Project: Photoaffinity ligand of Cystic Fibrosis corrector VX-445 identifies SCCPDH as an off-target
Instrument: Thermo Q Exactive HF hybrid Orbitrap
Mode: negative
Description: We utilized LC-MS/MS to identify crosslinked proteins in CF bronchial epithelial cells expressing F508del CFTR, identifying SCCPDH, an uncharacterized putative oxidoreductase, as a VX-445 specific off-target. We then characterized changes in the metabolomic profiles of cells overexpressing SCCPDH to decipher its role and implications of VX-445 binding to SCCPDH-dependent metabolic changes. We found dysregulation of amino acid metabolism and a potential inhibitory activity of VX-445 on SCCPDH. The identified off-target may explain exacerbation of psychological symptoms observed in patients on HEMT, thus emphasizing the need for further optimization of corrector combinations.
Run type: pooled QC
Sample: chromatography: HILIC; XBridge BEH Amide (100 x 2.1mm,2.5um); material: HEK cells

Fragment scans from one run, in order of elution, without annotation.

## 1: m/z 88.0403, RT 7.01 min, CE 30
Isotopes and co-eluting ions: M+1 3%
88.0403;100 / 85.0098;1

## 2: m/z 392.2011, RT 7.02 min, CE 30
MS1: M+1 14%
88.0403;100 / 129.0292;95 /
317.8969;90 / 55.9846;85

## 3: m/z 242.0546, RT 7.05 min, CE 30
110.9845;100 / 78.9589;53 /
108.0112;12 / 55.9105;12 /
150.1616;12 / 230.8211;11 /
113.0960;10

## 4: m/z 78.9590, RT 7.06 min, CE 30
78.9590;100 / 62.9640;1

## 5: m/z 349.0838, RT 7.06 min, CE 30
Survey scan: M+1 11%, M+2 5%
237.0915;100 / 194.8614;5 /
59.9628;4

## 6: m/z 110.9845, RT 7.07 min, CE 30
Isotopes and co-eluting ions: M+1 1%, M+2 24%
78.9588;100

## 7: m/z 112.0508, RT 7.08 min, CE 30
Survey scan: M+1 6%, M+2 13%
112.0508;100 / 68.9958;75 /
78.9591;37 / 93.0443;6

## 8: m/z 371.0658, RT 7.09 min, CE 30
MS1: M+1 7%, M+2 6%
237.0913;100 / 371.0662;10 /
211.0178;3

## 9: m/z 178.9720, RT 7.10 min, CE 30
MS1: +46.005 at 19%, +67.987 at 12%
78.9590;100 / 110.9845;79 /
92.9958;8 / 130.9915;4

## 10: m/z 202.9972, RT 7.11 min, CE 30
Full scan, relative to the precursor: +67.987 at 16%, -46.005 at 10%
75.0051;100 / 139.0006;67 /
116.9948;66 / 182.9874;65 /
202.9935;64 / 95.0114;41 /
154.9925;31 / 118.9941;29 /
180.1830;27 / 159.0079;26

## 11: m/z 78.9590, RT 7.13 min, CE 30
78.9591;100 / 62.9640;1

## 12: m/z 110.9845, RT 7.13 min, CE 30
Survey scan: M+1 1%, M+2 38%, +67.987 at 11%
78.9588;100

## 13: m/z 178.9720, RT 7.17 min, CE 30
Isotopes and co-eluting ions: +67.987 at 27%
78.9591;100 / 110.9845;84 /
92.9957;10 / 56.0460;4 /
99.1118;4 / 151.0484;4

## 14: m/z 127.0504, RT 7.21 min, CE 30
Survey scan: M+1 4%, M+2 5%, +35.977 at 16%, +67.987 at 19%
127.0504;100 / 74.0245;44 /
85.1101;25 / 72.0086;22

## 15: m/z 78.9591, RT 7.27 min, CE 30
78.9589;100 / 79.0301;1

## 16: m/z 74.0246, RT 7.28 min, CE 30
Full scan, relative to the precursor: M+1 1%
74.0247;100 / 54.5310;2

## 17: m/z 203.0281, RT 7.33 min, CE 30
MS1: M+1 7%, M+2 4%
61.9881;100 / 118.0504;19 /
75.0051;17 / 182.9871;6 /
173.0928;6 / 139.0007;5 /
116.9951;5 / 159.0023;4 /
74.0249;4 / 203.0288;4 /
72.0090;3

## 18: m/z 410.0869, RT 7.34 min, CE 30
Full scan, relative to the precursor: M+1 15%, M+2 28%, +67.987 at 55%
291.0284;100 / 245.0226;33 /
173.9852;21 / 189.9799;12 /
306.8735;5 / 90.0451;5 /
202.9013;4 / 191.1342;4

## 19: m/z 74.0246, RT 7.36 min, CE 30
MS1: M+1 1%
74.0247;100

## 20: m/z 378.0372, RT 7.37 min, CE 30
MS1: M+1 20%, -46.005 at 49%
286.0263;100 / 259.0789;45 /
158.0303;25 / 195.9454;17

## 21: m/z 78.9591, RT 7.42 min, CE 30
78.9591;100 / 64.0068;1

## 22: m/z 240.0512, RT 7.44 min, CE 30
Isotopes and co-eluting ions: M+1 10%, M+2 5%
110.0238;100 / 128.0344;12

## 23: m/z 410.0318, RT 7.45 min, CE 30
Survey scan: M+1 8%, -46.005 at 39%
364.0266;100 / 346.0163;100 /
284.0152;59 / 260.0159;43 /
180.1044;34 / 332.3189;34 /
82.9694;32

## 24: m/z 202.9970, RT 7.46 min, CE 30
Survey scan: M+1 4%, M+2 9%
75.0052;100 / 61.9881;42 /
182.9869;35 / 139.0004;34 /
202.9949;32 / 116.9948;28 /
95.0114;19 / 118.9942;13

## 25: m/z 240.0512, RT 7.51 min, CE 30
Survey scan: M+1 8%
110.0240;100 / 128.0346;14 /
240.0521;3

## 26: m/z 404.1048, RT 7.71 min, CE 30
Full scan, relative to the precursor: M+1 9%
61.9882;100 / 264.6452;5 /
136.3515;5 / 210.1637;5 /
86.3240;5 / 61.3956;5 /
66.0934;5 / 53.3567;4 /
107.2757;4 / 152.2857;4 /
56.1185;4 / 56.8879;4

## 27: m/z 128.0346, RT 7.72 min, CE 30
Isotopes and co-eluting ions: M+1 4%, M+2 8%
128.0343;100 / 118.4016;23 /
112.5816;23 / 74.7762;23 /
69.2545;23 / 98.7969;23 /
66.9620;22 / 86.7725;21 /
67.8127;21 / 53.8178;20

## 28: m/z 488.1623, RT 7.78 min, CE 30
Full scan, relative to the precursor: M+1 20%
146.0450;100 / 102.0559;17 /
128.0346;17 / 109.9992;9 /
193.8324;8 / 312.2224;7 /
254.8249;6 / 68.9039;6

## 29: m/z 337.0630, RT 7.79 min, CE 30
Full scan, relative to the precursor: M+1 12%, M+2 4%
146.0452;100 / 128.0346;23 /
102.0559;17 / 168.0280;5 /
319.0419;4

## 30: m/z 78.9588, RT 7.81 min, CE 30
78.9589;100 / 51.5344;1

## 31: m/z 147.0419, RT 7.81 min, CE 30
103.0592;100 / 129.0382;49 /
102.0558;29

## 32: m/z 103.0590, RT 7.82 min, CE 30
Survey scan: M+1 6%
74.0244;100 / 72.0090;49 /
103.0591;46 / 58.6320;26 /
89.4458;25 / 79.5195;24

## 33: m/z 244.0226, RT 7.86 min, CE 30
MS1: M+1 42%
152.9943;100 / 146.0449;56 /
78.9591;55 / 84.9628;44

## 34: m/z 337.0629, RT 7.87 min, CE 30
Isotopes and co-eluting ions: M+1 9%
146.0451;100 / 128.0346;23 /
102.0558;19 / 319.0401;5 /
168.0273;4

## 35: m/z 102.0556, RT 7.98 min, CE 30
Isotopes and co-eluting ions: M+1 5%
102.0559;100 / 93.0562;62

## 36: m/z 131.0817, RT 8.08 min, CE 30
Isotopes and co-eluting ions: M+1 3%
131.0819;100 / 70.0297;25 /
118.0584;23

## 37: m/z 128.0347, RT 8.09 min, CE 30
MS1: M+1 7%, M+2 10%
128.0347;100 / 69.0791;13

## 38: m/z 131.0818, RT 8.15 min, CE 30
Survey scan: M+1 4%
131.0816;100 / 60.9457;15 /
122.5368;15

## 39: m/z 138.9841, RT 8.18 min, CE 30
94.9950;100 / 83.1989;60 /
53.6005;59 / 60.8178;55 /
111.1975;53 / 91.7881;50

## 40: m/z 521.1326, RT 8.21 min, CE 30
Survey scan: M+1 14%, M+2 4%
306.0764;100 / 143.0459;32 /
254.0784;19 / 288.0669;17 /
128.0349;17 / 210.0877;14 /
262.8240;11 / 124.1426;11 /
104.1295;11 / 106.9482;10 /
395.1366;9
